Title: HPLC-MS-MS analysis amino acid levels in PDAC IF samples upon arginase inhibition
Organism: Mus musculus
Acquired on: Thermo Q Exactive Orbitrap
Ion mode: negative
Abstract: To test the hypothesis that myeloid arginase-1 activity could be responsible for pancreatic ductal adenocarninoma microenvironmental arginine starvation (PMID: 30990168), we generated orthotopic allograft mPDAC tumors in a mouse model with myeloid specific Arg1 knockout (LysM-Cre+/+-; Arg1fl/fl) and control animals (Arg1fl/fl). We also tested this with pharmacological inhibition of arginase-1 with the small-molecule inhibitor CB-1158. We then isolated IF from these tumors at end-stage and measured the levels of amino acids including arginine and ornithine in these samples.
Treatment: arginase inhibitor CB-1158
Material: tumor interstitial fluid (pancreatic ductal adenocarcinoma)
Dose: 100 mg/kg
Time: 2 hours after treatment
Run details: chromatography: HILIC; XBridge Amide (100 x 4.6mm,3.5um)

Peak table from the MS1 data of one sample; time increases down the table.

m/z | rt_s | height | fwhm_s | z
444.9849 | 582 | 4.1e5 | 39 | -
97.0265 | 582 | 1.2e5 | 18 | -
386.8194 | 582 | 8.9e4 | 30 | -
140.6697 | 584 | 5.0e5 | 10 | -
155.0324 | 584 | 1.6e5 | 13 | -
129.0196 | 584 | 1.1e5 | 11 | -
172.9578 | 584 | 8.6e4 | 13 | -
118.0300 | 585 | 1.3e5 | 10 | -
92.9280 | 585 | 9.3e4 | 15 | -
117.9758 | 585 | 8.7e4 | 55 | -
112.0405 | 585 | 7.3e4 | 13 | -
223.1119 | 587 | 1.4e5 | 18 | -
389.2913 | 588 | 2.6e5 | 86 | -
269.0125 | 588 | 8.1e4 | 18 | -
141.0370 | 589 | 7.1e5 | 28 | -
140.6679 | 589 | 3.9e5 | 14 | -
223.1083 | 589 | 1.6e5 | 38 | -
121.0140 | 589 | 9.9e4 | 34 | -
140.8432 | 591 | 3.3e5 | 25 | -
224.5781 | 591 | 1.3e5 | 14 | -
302.5597 | 591 | 1.3e5 | 25 | -
221.4785 | 591 | 1.2e5 | 32 | -
307.5173 | 591 | 1.1e5 | 17 | -
142.0654 | 591 | 7.5e4 | 21 | -
387.2350 | 591 | 6.4e4 | 24 | -
140.2422 | 592 | 4.4e5 | 32 | -
226.0277 | 592 | 9.2e4 | 13 | -
89.0340 | 592 | 5.0e4 | 15 | -
141.3671 | 594 | 5.6e5 | 7 | -
282.9575 | 594 | 2.6e5 | 26 | -
337.2357 | 594 | 7.6e4 | 14 | -
342.9789 | 594 | 5.7e4 | 28 | -
140.2381 | 595 | 5.0e5 | 10 | -
223.0108 | 595 | 4.3e5 | 44 | -
260.9755 | 595 | 2.5e5 | 41 | -
224.9781 | 595 | 8.0e4 | 23 | -
219.1076 | 595 | 7.9e4 | 17 | -
423.9770 | 595 | 7.9e4 | 20 | -
302.5532 | 595 | 7.6e4 | 14 | -
264.0157 | 595 | 6.7e4 | 24 | -
223.1376 | 595 | 6.1e4 | 11 | -
141.0325 | 597 | 3.1e5 | 28 | -
410.9876 | 597 | 2.8e5 | 35 | -
82.0034 | 597 | 2.8e5 | 24 | -
442.9929 | 597 | 1.9e5 | 46 | -
141.7942 | 597 | 1.7e5 | 21 | -
222.9316 | 597 | 1.4e5 | 17 | -
296.9525 | 597 | 9.4e4 | 21 | -
115.0594 | 597 | 8.8e4 | 85 | -
88.9361 | 597 | 4.8e4 | 37 | -
141.0769 | 598 | 6.6e5 | 32 | -
446.9818 | 598 | 1.4e5 | 14 | -
390.2944 | 598 | 8.5e4 | 31 | -
252.0465 | 598 | 5.9e4 | 17 | -
89.0544 | 598 | 4.6e4 | 7 | -
462.9554 | 598 | 4.2e4 | 13 | -
463.0124 | 599 | 1.1e5 | 23 | -
428.0222 | 599 | 6.6e4 | 32 | -
336.0376 | 599 | 5.9e4 | 7 | -
123.0611 | 599 | 5.6e4 | 8 | -
417.3225 | 601 | 6.4e5 | 152 | -
140.9582 | 601 | 4.4e5 | 17 | -
304.0179 | 601 | 3.7e5 | 24 | -
408.0031 | 601 | 2.1e5 | 26 | -
156.0281 | 601 | 1.6e5 | 20 | -
141.8035 | 601 | 1.3e5 | 17 | -
140.8987 | 601 | 1.2e5 | 26 | -
490.0056 | 601 | 1.0e5 | 27 | -
156.9123 | 601 | 9.8e4 | 33 | -
140.9660 | 601 | 9.7e4 | 16 | -
141.8009 | 602 | 6.0e5 | 10 | -
364.9611 | 602 | 1.9e5 | 35 | -
492.9902 | 602 | 1.7e5 | 34 | -
148.0439 | 602 | 1.1e5 | 168 | -
156.9974 | 602 | 1.0e5 | 17 | -
427.0191 | 604 | 6.0e5 | 37 | -
299.0062 | 604 | 1.8e5 | 53 | -
278.9863 | 604 | 1.5e5 | 37 | -
129.0058 | 604 | 1.1e5 | 25 | -
446.9645 | 604 | 9.5e4 | 41 | -
254.0337 | 604 | 6.5e4 | 18 | -
325.9999 | 605 | 2.4e5 | 31 | -
140.2445 | 605 | 1.5e5 | 39 | -
127.0401 | 605 | 9.0e4 | 18 | -
222.0981 | 606 | 3.8e4 | 16 | -
381.0093 | 608 | 1.5e5 | 34 | -
141.1347 | 608 | 8.7e4 | 14 | -
89.0338 | 608 | 5.1e4 | 10 | -
363.9851 | 608 | 5.0e4 | 13 | -
196.0593 | 608 | 4.8e4 | 17 | -
140.6106 | 608 | 4.8e4 | 7 | -
181.0093 | 609 | 2.9e5 | 34 | -
141.0681 | 609 | 6.6e4 | 13 | -
269.2119 | 609 | 4.4e4 | 11 | -
418.3259 | 611 | 1.8e5 | 95 | -
222.0148 | 612 | 6.7e5 | 36 | -
141.0373 | 612 | 4.0e5 | 10 | -
122.0225 | 612 | 6.0e4 | 27 | -
113.0550 | 612 | 4.4e4 | 16 | -
298.9318 | 612 | 3.8e4 | 17 | -
178.9728 | 614 | 4.9e5 | 54 | -
324.0830 | 614 | 1.4e5 | 34 | -
428.0686 | 614 | 9.1e4 | 15 | -
142.9958 | 614 | 8.7e4 | 15 | -
406.0862 | 614 | 7.0e4 | 20 | -
328.9841 | 614 | 6.2e4 | 21 | -
301.0516 | 614 | 5.1e4 | 10 | -
346.0652 | 614 | 4.9e4 | 14 | -
341.9743 | 614 | 3.7e4 | 16 | -
99.0062 | 615 | 6.9e5 | 30 | -
61.9882 | 615 | 3.0e5 | 11 | -
201.0200 | 615 | 6.1e4 | 10 | -
444.0424 | 615 | 2.5e4 | 31 | -
265.0747 | 616 | 3.6e5 | 19 | -
143.9915 | 616 | 2.6e5 | 12 | -
120.0166 | 616 | 2.0e5 | 12 | -
180.0377 | 616 | 1.3e5 | 10 | -
197.0486 | 616 | 1.0e5 | 14 | -
281.0518 | 616 | 5.7e4 | 7 | -
246.9811 | 616 | 5.7e4 | 14 | -
222.0301 | 616 | 5.4e4 | 9 | -
141.0403 | 616 | 5.0e4 | 18 | -
137.0280 | 616 | 4.1e4 | 9 | -
303.0338 | 616 | 3.4e4 | 13 | -
60.0046 | 616 | 1.7e4 | 10 | -
196.9942 | 618 | 2.8e5 | 12 | -
140.9689 | 618 | 7.2e4 | 15 | -
89.0351 | 618 | 6.6e4 | 13 | -
88.9949 | 618 | 5.4e4 | 34 | -
215.0149 | 618 | 5.2e4 | 12 | -
180.0879 | 618 | 4.9e4 | 15 | -
129.0059 | 618 | 3.5e4 | 7 | -
163.0735 | 619 | 1.9e5 | 12 | -
140.8402 | 619 | 1.4e5 | 9 | -
89.0023 | 619 | 1.0e5 | 15 | -
92.0346 | 619 | 8.6e4 | 52 | -
125.0434 | 619 | 6.8e4 | 20 | -
233.0301 | 619 | 6.7e4 | 16 | -
122.0248 | 619 | 5.5e4 | 53 | -
227.0592 | 619 | 5.3e4 | 13 | -
237.9887 | 619 | 5.2e4 | 51 | -
89.1992 | 619 | 2.6e4 | 25 | -
294.9607 | 619 | 2.0e4 | 22 | -
253.0929 | 619 | 1.8e4 | 56 | -
195.0510 | 621 | 4.8e5 | 15 | 1
146.9658 | 621 | 2.8e5 | 7 | -
154.0622 | 621 | 2.5e5 | 12 | -
174.0019 | 621 | 1.8e5 | 7 | -
146.9828 | 621 | 6.5e4 | 17 | -
190.0357 | 621 | 6.5e4 | 9 | -
201.0380 | 621 | 2.9e4 | 7 | -
376.9637 | 621 | 2.6e4 | 12 | -
276.9497 | 621 | 2.4e4 | 22 | -
83.0254 | 622 | 4.9e5 | 12 | -
173.0092 | 622 | 2.5e5 | 60 | -
119.9469 | 622 | 1.3e5 | 38 | -
135.0300 | 622 | 1.0e5 | 9 | -
215.0328 | 622 | 8.0e4 | 16 | -
293.0284 | 622 | 7.5e4 | 9 | -
104.0352 | 622 | 6.8e4 | 71 | -
169.8776 | 622 | 5.4e4 | 28 | -
226.0123 | 622 | 4.7e4 | 15 | -
121.9439 | 622 | 4.4e4 | 34 | -
137.0244 | 622 | 4.3e4 | 33 | -
207.0510 | 622 | 3.3e4 | 18 | -
241.0304 | 622 | 3.2e4 | 18 | -
162.0771 | 622 | 3.2e4 | 21 | -
262.9549 | 622 | 2.8e4 | 16 | -
141.3683 | 622 | 2.8e4 | 15 | -
131.0462 | 622 | 2.4e4 | 18 | -
217.0298 | 622 | 2.2e4 | 33 | -
99.0198 | 622 | 1.6e4 | 42 | -
78.9592 | 624 | 2.5e5 | 26 | -
173.0043 | 624 | 1.9e5 | 70 | -
158.9119 | 624 | 1.9e5 | 95 | -
124.0075 | 624 | 1.5e5 | 7 | -
175.0013 | 624 | 7.8e4 | 71 | -
178.0723 | 624 | 4.8e4 | 18 | -
88.8501 | 624 | 3.2e4 | 20 | -
154.9282 | 624 | 2.8e4 | 24 | -
254.9605 | 624 | 2.5e4 | 53 | -
295.0257 | 624 | 2.0e4 | 7 | -
323.0781 | 624 | 1.9e4 | 51 | -
157.0616 | 624 | 1.8e4 | 7 | -
208.9858 | 625 | 3.1e5 | 65 | -
160.9114 | 625 | 2.2e5 | 89 | -
132.9529 | 625 | 1.1e5 | 16 | -
210.9829 | 625 | 8.9e4 | 67 | -
114.9363 | 625 | 6.3e4 | 31 | -
134.9490 | 625 | 4.6e4 | 13 | -
125.9003 | 625 | 3.4e4 | 7 | -
112.9880 | 625 | 2.9e4 | 36 | -
188.0201 | 625 | 2.9e4 | 61 | -
91.0506 | 625 | 2.6e4 | 129 | -
127.9990 | 625 | 2.5e4 | 22 | -
158.9391 | 625 | 2.4e4 | 48 | -
146.0249 | 625 | 2.2e4 | 38 | -
239.0324 | 625 | 1.5e4 | 19 | -
120.0383 | 627 | 1.4e5 | 109 | -
140.2395 | 627 | 1.2e5 | 6 | -
